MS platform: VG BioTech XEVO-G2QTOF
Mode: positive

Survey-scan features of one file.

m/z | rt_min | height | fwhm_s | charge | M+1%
97.968 | 0.14 | 7.2e1 | 2 | - | -
141.959 | 0.37 | 4.8e1 | 5 | - | -
198.149 | 1.20 | 1.4e2 | 4 | - | -
121.065 | 1.83 | 8.2e2 | 3 | - | -
163.038 | 2.15 | 7.8e2 | 3 | 1 | 17
163.043 | 2.20 | 2.6e2 | 5 | - | -
117.033 | 2.21 | 1.1e2 | 5 | - | -
135.042 | 2.22 | 5.7e1 | 7 | - | -
234.110 | 2.41 | 4.9e2 | 2 | - | -
163.038 | 2.42 | 4.2e2 | 3 | - | -
163.038 | 2.66 | 1.3e3 | 3 | - | -
499.127 | 2.67 | 2.8e2 | 6 | - | -
517.131 | 2.73 | 3.2e2 | 4 | - | -
710.188 | 2.89 | 1.3e2 | 2 | - | -
447.114 | 2.90 | 8.2e2 | 3 | - | -
355.093 | 2.90 | 6.4e1 | 3 | - | -
708.183 | 2.98 | 3.8e1 | 6 | - | -
139.040 | 3.02 | 4.6e1 | 5 | - | -
163.038 | 3.07 | 1.2e4 | 5 | 1 | 13
145.028 | 3.07 | 1.5e3 | 5 | - | -
135.043 | 3.08 | 8.2e2 | 5 | - | -
117.033 | 3.08 | 4.5e2 | 6 | - | -
107.048 | 3.08 | 6.6e1 | 4 | - | -
111.044 | 3.13 | 4.8e1 | 5 | - | -
163.038 | 3.43 | 7.7e2 | 2 | - | -
95.084 | 3.49 | 3.0e2 | 4 | - | -
119.086 | 3.49 | 1.2e2 | 4 | - | -
140.105 | 3.57 | 2.5e2 | 5 | - | -
666.232 | 3.68 | 2.3e2 | 2 | - | -
633.219 | 3.85 | 9.3e1 | 5 | - | -
648.211 | 3.88 | 2.8e3 | 5 | - | -
630.201 | 3.88 | 1.5e3 | 5 | - | -
649.214 | 3.89 | 4.4e3 | 5 | 1 | 37
631.202 | 3.89 | 1.9e3 | 4 | - | -
510.182 | 3.89 | 5.9e2 | 6 | - | -
651.229 | 3.90 | 1.7e2 | 7 | - | -
541.151 | 3.90 | 4.4e1 | 7 | - | -
177.054 | 4.21 | 1.4e3 | 3 | - | -
145.029 | 4.22 | 1.9e2 | 2 | - | -
463.180 | 4.53 | 8.1e1 | 6 | - | -
649.256 | 4.53 | 4.1e1 | 5 | - | -
648.211 | 4.55 | 1.7e3 | 7 | - | -
509.183 | 4.55 | 4.0e2 | 6 | - | -
630.192 | 4.55 | 1.9e2 | 6 | - | -
650.215 | 4.57 | 3.2e2 | 4 | - | -
122.025 | 4.57 | 1.3e2 | 6 | - | -
648.214 | 4.65 | 7.0e2 | 4 | 1 | 48
511.186 | 4.65 | 1.1e2 | 5 | - | -
509.182 | 4.66 | 4.0e2 | 3 | - | -
630.197 | 4.67 | 4.5e2 | 4 | - | -
652.242 | 4.78 | 4.0e1 | 2 | - | -
423.141 | 4.78 | 3.8e1 | 5 | - | -
649.217 | 4.79 | 2.7e3 | 3 | 1 | 46
527.186 | 4.79 | 1.8e2 | 5 | - | -
527.204 | 4.79 | 6.8e1 | 4 | - | -
122.027 | 4.80 | 4.3e2 | 2 | - | -
499.191 | 4.80 | 6.0e1 | 3 | - | -
509.182 | 4.84 | 2.0e3 | 2 | - | -
510.177 | 4.84 | 4.6e2 | 7 | - | -
491.170 | 4.84 | 1.6e2 | 4 | - | -
648.211 | 4.86 | 3.1e3 | 5 | - | -
630.207 | 4.86 | 1.5e2 | 4 | - | -
631.216 | 4.86 | 1.1e2 | 5 | - | -
649.212 | 4.91 | 8.1e2 | 5 | - | -
648.199 | 4.92 | 1.8e2 | 6 | - | -
509.184 | 5.06 | 3.2e2 | 3 | 1 | 36
509.173 | 5.07 | 3.2e2 | 3 | - | -
633.220 | 5.13 | 3.2e3 | 3 | - | -
122.028 | 5.13 | 4.7e2 | 3 | - | -
591.154 | 5.30 | 1.4e3 | 5 | 1 | 23
527.193 | 5.44 | 6.1e2 | 2 | - | -
481.181 | 5.45 | 1.1e2 | 4 | - | -
509.178 | 5.47 | 1.4e2 | 9 | - | -
625.154 | 5.51 | 4.4e2 | 5 | - | -
509.185 | 5.51 | 1.9e2 | 7 | - | -
625.168 | 5.57 | 1.3e2 | 2 | - | -
481.196 | 5.57 | 4.0e1 | 7 | - | -
491.170 | 5.58 | 3.9e1 | 2 | - | -
488.166 | 5.60 | 1.6e2 | 4 | - | -
323.087 | 5.60 | 1.2e2 | 3 | - | -
447.171 | 5.82 | 5.5e1 | 11 | - | -
147.120 | 5.82 | 1.9e1 | 5 | - | -
483.201 | 5.84 | 1.7e3 | 9 | 1 | 23
484.216 | 5.85 | 2.1e2 | 8 | 1 | 48
465.201 | 5.86 | 1.2e2 | 3 | - | -
465.189 | 5.89 | 1.3e2 | 5 | - | -
1348.452 | 6.25 | 2.0e2 | 2 | - | -
674.220 | 6.26 | 1.9e2 | 2 | - | -
676.245 | 6.26 | 8.6e1 | 1 | - | -
351.083 | 6.48 | 8.1e1 | 1 | - | -
492.173 | 6.60 | 2.7e1 | 2 | - | -
491.158 | 6.60 | 6.9e1 | 2 | - | -
527.193 | 6.63 | 1.6e3 | 3 | 1 | 27
509.179 | 6.63 | 1.0e3 | 3 | 1 | 20
491.173 | 6.64 | 2.1e2 | 3 | - | -
171.080 | 6.64 | 5.5e1 | 4 | - | -
466.155 | 6.64 | 5.4e1 | 4 | - | -
213.087 | 6.64 | 5.4e1 | 2 | - | -
493.184 | 6.67 | 2.6e2 | 3 | - | -
187.076 | 6.67 | 1.0e2 | 2 | - | -
149.023 | 7.48 | 1.8e2 | 2 | - | -
493.195 | 7.72 | 1.6e2 | 4 | - | -
511.196 | 7.73 | 1.5e3 | 3 | - | -
494.183 | 7.75 | 8.5e1 | 5 | - | -
142.121 | 11.23 | 2.0e2 | 6 | - | -
149.930 | 11.59 | 2.3e2 | 15 | - | -
106.905 | 11.72 | 8.3e1 | 5 | - | -
147.931 | 11.78 | 1.4e2 | 8 | - | -
108.903 | 11.97 | 5.9e1 | 3 | - | -
149.932 | 12.00 | 1.8e2 | 10 | - | -
149.924 | 12.12 | 5.4e1 | 5 | - | -
147.931 | 12.12 | 1.8e2 | 10 | - | -
106.905 | 12.16 | 6.2e1 | 5 | - | -
149.929 | 12.21 | 1.7e2 | 6 | - | -
149.937 | 12.25 | 8.8e1 | 7 | - | -
149.932 | 12.30 | 2.4e2 | 5 | - | -
108.903 | 12.35 | 5.3e1 | 9 | - | -
108.904 | 12.47 | 9.5e1 | 2 | - | -
149.929 | 12.52 | 1.4e2 | 8 | - | -
106.904 | 12.59 | 4.2e1 | 7 | - | -
128.106 | 12.73 | 6.0e1 | 4 | - | -
97.965 | 13.32 | 5.6e1 | 5 | - | -
117.935 | 13.33 | 5.4e1 | 4 | - | -
141.955 | 13.34 | 6.1e1 | 4 | - | -
97.969 | 13.37 | 1.5e2 | 5 | - | -
141.959 | 13.43 | 1.0e2 | 3 | - | -
97.969 | 13.49 | 1.2e2 | 2 | - | -
141.954 | 13.56 | 7.9e1 | 5 | - | -
97.969 | 13.57 | 1.0e2 | 2 | - | -
141.962 | 13.59 | 9.5e1 | 2 | - | -
141.959 | 13.62 | 6.5e1 | 3 | - | -
97.970 | 13.72 | 1.4e2 | 2 | - | -
141.957 | 13.75 | 1.1e2 | 3 | - | -
97.968 | 13.77 | 1.6e2 | 6 | - | -
141.959 | 13.80 | 1.2e2 | 5 | - | -
141.959 | 13.95 | 1.2e2 | 4 | - | -
97.969 | 13.99 | 1.5e2 | 7 | - | -
97.966 | 14.08 | 1.3e2 | 6 | - | -
141.957 | 14.09 | 2.2e2 | 4 | - | -
97.969 | 14.11 | 1.7e2 | 3 | - | -
97.968 | 14.36 | 1.0e2 | 2 | - | -
97.968 | 14.45 | 1.1e2 | 7 | - | -
141.956 | 14.47 | 5.6e1 | 4 | - | -
141.958 | 14.52 | 9.1e1 | 3 | - | -
97.967 | 14.53 | 1.1e2 | 2 | - | -
100.933 | 14.53 | 2.0e1 | 2 | - | -
97.969 | 14.60 | 1.2e2 | 4 | - | -
141.960 | 14.62 | 1.1e2 | 6 | - | -
141.953 | 14.63 | 5.6e1 | 2 | - | -
97.968 | 14.72 | 9.5e1 | 6 | - | -
